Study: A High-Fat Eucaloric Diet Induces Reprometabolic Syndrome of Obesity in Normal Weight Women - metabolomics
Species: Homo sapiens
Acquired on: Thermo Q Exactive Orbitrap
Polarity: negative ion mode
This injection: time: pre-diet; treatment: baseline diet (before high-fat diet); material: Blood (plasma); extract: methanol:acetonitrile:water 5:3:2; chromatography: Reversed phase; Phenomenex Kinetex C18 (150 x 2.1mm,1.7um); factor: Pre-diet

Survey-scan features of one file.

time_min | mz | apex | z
2.85 | 116.923 | 5.1e5 | -
2.87 | 772.529 | 8.3e5 | 1
2.87 | 116.923 | 7.2e5 | -
2.87 | 537.416 | 7.0e5 | -
2.87 | 365.265 | 5.0e5 | -
2.87 | 116.931 | 4.7e5 | -
2.88 | 389.310 | 2.7e7 | 1
2.88 | 375.294 | 2.4e7 | 1
2.88 | 83.024 | 1.2e7 | -
2.88 | 533.407 | 8.6e5 | 1
2.88 | 764.522 | 6.5e5 | 1
2.88 | 742.540 | 4.6e5 | -
2.88 | 762.509 | 2.0e6 | -
2.88 | 766.540 | 1.5e6 | 1
2.88 | 748.529 | 7.5e5 | 1
2.88 | 750.545 | 6.1e5 | 1
2.88 | 776.559 | 4.1e5 | -
2.89 | 774.545 | 1.1e6 | -
2.89 | 325.185 | 8.6e5 | -
2.89 | 539.432 | 5.3e5 | -
2.90 | 467.374 | 8.4e5 | 1
2.93 | 738.509 | 3.9e5 | 1
2.93 | 106.040 | 7.8e7 | -
2.93 | 83.024 | 1.6e7 | 1
2.93 | 205.073 | 9.2e5 | -
2.93 | 116.923 | 6.2e5 | -
2.93 | 121.028 | 6.0e5 | -
2.96 | 100.998 | 2.1e6 | -
2.96 | 255.233 | 8.0e7 | 1
2.96 | 133.051 | 5.7e6 | 1
2.96 | 130.040 | 5.6e6 | -
2.96 | 186.078 | 4.0e6 | 1
2.96 | 147.067 | 4.0e6 | 1
2.96 | 120.055 | 4.0e6 | -
2.96 | 585.529 | 3.9e6 | 1
2.96 | 157.051 | 3.8e6 | -
2.96 | 118.040 | 3.8e6 | -
2.96 | 121.051 | 3.7e6 | 1
2.96 | 159.067 | 3.4e6 | 1
2.96 | 171.067 | 3.4e6 | 1
2.96 | 301.239 | 2.9e6 | 1
2.96 | 163.062 | 2.4e6 | -
2.96 | 198.078 | 2.2e6 | 1
2.96 | 134.035 | 2.1e6 | -
2.96 | 136.050 | 2.1e6 | -
2.96 | 225.089 | 1.9e6 | 1
2.96 | 148.051 | 1.8e6 | -
2.96 | 135.066 | 1.6e6 | -
2.96 | 212.094 | 1.1e6 | 1
2.96 | 160.062 | 1.1e6 | -
2.96 | 175.062 | 1.1e6 | -
2.96 | 252.100 | 1.1e6 | 1
2.96 | 227.105 | 1.1e6 | 1
2.96 | 149.046 | 1.0e6 | -
2.96 | 210.078 | 1.0e6 | -
2.96 | 82.040 | 9.8e5 | -
2.96 | 185.083 | 9.7e5 | -
2.96 | 187.073 | 9.6e5 | -
2.96 | 511.473 | 9.4e5 | 1
2.96 | 199.073 | 9.4e5 | -
2.96 | 162.078 | 9.4e5 | -
2.96 | 351.221 | 9.1e5 | 1
2.96 | 237.089 | 9.0e5 | 1
2.96 | 202.073 | 8.9e5 | -
2.96 | 148.062 | 8.8e5 | -
2.96 | 189.077 | 7.9e5 | -
2.96 | 183.067 | 7.8e5 | -
2.96 | 201.089 | 7.8e5 | -
2.96 | 239.105 | 7.5e5 | -
2.96 | 142.040 | 7.3e5 | -
2.96 | 223.073 | 7.2e5 | -
2.96 | 169.051 | 7.1e5 | -
2.96 | 216.089 | 6.8e5 | -
2.96 | 196.062 | 6.6e5 | -
2.96 | 266.116 | 6.3e5 | -
2.96 | 187.062 | 6.1e5 | -
2.96 | 190.073 | 5.6e5 | -
2.96 | 119.035 | 5.4e5 | -
2.96 | 191.057 | 5.3e5 | -
2.96 | 106.036 | 5.3e5 | -
2.96 | 160.051 | 5.1e5 | -
2.96 | 149.082 | 4.9e5 | -
2.96 | 141.020 | 4.9e5 | -
2.96 | 278.116 | 4.7e5 | -
2.96 | 176.093 | 4.7e5 | -
2.96 | 264.100 | 4.7e5 | -
2.96 | 214.073 | 4.7e5 | -
2.96 | 204.089 | 4.6e5 | -
2.96 | 254.116 | 4.5e5 | -
2.96 | 251.105 | 4.4e5 | -
2.96 | 240.100 | 4.2e5 | -
2.96 | 242.116 | 4.1e5 | -
2.96 | 228.100 | 4.0e5 | -
2.96 | 243.100 | 4.0e5 | -
2.97 | 229.084 | 4.0e5 | -
2.98 | 537.489 | 4.6e5 | 1
2.98 | 611.544 | 3.5e6 | 1
2.98 | 377.237 | 7.8e5 | -
2.99 | 281.249 | 6.3e7 | 1
2.99 | 327.254 | 2.5e6 | 1
2.99 | 563.505 | 7.4e5 | 1
3.02 | 311.169 | 1.0e6 | -
3.02 | 339.200 | 5.7e5 | -
3.02 | 121.028 | 5.3e5 | -
3.02 | 775.548 | 6.0e5 | -
3.02 | 116.924 | 5.9e5 | -
3.02 | 297.153 | 4.2e5 | -
3.04 | 307.265 | 5.9e5 | 1
3.06 | 83.024 | 1.2e7 | -
3.10 | 83.024 | 1.4e7 | -
3.10 | 100.998 | 2.4e6 | -
3.10 | 69.008 | 1.1e6 | -
3.11 | 106.040 | 9.4e7 | -
3.12 | 116.923 | 5.5e5 | -
3.16 | 83.024 | 1.3e7 | -
3.16 | 121.028 | 5.5e5 | -
3.16 | 116.923 | 5.2e5 | -
3.18 | 106.037 | 4.1e5 | -
3.18 | 269.249 | 1.2e6 | 1
3.26 | 106.036 | 6.4e5 | -
3.31 | 116.923 | 5.4e5 | -
3.31 | 116.924 | 4.2e5 | -
3.32 | 83.024 | 1.2e7 | -
3.36 | 593.479 | 4.4e5 | 1
3.39 | 83.024 | 1.3e7 | -
3.43 | 106.040 | 1.1e8 | -
3.43 | 107.035 | 1.2e7 | 1
3.45 | 283.264 | 2.0e7 | 1
3.45 | 329.270 | 1.1e6 | 1
3.46 | 309.280 | 4.8e5 | 1
3.47 | 213.089 | 1.8e6 | -
3.47 | 134.059 | 8.1e5 | -
3.54 | 116.024 | 2.2e6 | -
3.54 | 117.019 | 1.3e6 | -
3.54 | 132.019 | 7.6e5 | -
3.54 | 182.046 | 6.3e5 | -
3.54 | 156.031 | 5.5e5 | -
3.54 | 119.024 | 5.1e5 | -
3.54 | 102.008 | 4.7e5 | -
3.55 | 106.040 | 1.0e8 | 1
3.55 | 83.024 | 1.2e7 | -
3.55 | 145.051 | 9.3e6 | 1
3.55 | 226.084 | 5.1e5 | -
3.56 | 158.046 | 1.3e6 | 1
3.56 | 146.035 | 8.7e5 | -
3.56 | 279.111 | 3.9e5 | -
3.56 | 211.073 | 9.3e5 | 1
3.56 | 173.057 | 4.3e5 | -
3.57 | 65.013 | 1.4e6 | 1
3.57 | 104.024 | 1.2e6 | -
3.59 | 141.019 | 8.5e5 | -
3.61 | 122.035 | 3.3e6 | 1
3.61 | 147.030 | 2.8e6 | -
3.61 | 124.014 | 2.4e6 | 1
3.61 | 108.019 | 2.1e6 | -
3.61 | 161.046 | 1.1e6 | 1
3.61 | 118.003 | 1.1e6 | -
3.61 | 159.030 | 9.8e5 | -
3.61 | 163.025 | 7.8e5 | -
3.61 | 123.030 | 7.6e5 | -
3.61 | 119.035 | 6.4e5 | -
3.61 | 133.014 | 6.3e5 | -
3.61 | 138.030 | 6.1e5 | -
3.61 | 123.019 | 4.6e5 | -
3.61 | 136.014 | 4.6e5 | -
3.61 | 109.003 | 3.9e5 | -
3.61 | 172.062 | 3.2e6 | -
3.61 | 184.062 | 1.3e6 | -
3.61 | 173.046 | 7.4e5 | -
3.62 | 106.040 | 8.5e7 | -
3.62 | 238.085 | 4.8e5 | -
3.62 | 90.008 | 2.9e6 | -
3.62 | 115.014 | 9.7e5 | -
3.62 | 66.008 | 8.7e5 | -
3.64 | 135.030 | 8.7e5 | -
3.64 | 143.035 | 9.6e5 | -
3.64 | 170.046 | 8.0e5 | -
3.65 | 116.923 | 5.2e5 | -
3.67 | 121.027 | 4.3e5 | -
3.69 | 131.035 | 6.3e6 | -
3.69 | 99.019 | 2.6e6 | -
3.69 | 124.014 | 2.5e6 | -
3.69 | 120.019 | 1.9e6 | -
3.69 | 93.008 | 1.8e6 | -
3.69 | 97.003 | 1.0e6 | -
3.69 | 146.046 | 8.9e5 | -
3.69 | 95.024 | 8.3e5 | -
3.69 | 174.041 | 8.3e5 | -
3.69 | 94.003 | 7.0e5 | -
3.69 | 188.057 | 6.3e5 | -
3.69 | 111.019 | 6.0e5 | -
3.69 | 186.041 | 5.8e5 | -
3.69 | 150.030 | 5.2e5 | -
3.69 | 137.046 | 4.4e5 | -
3.69 | 98.035 | 4.0e5 | -
3.69 | 107.011 | 3.9e5 | -
3.69 | 162.041 | 3.8e5 | -
3.70 | 155.035 | 1.1e6 | -
3.70 | 107.024 | 1.0e6 | -
3.70 | 116.923 | 5.4e5 | -
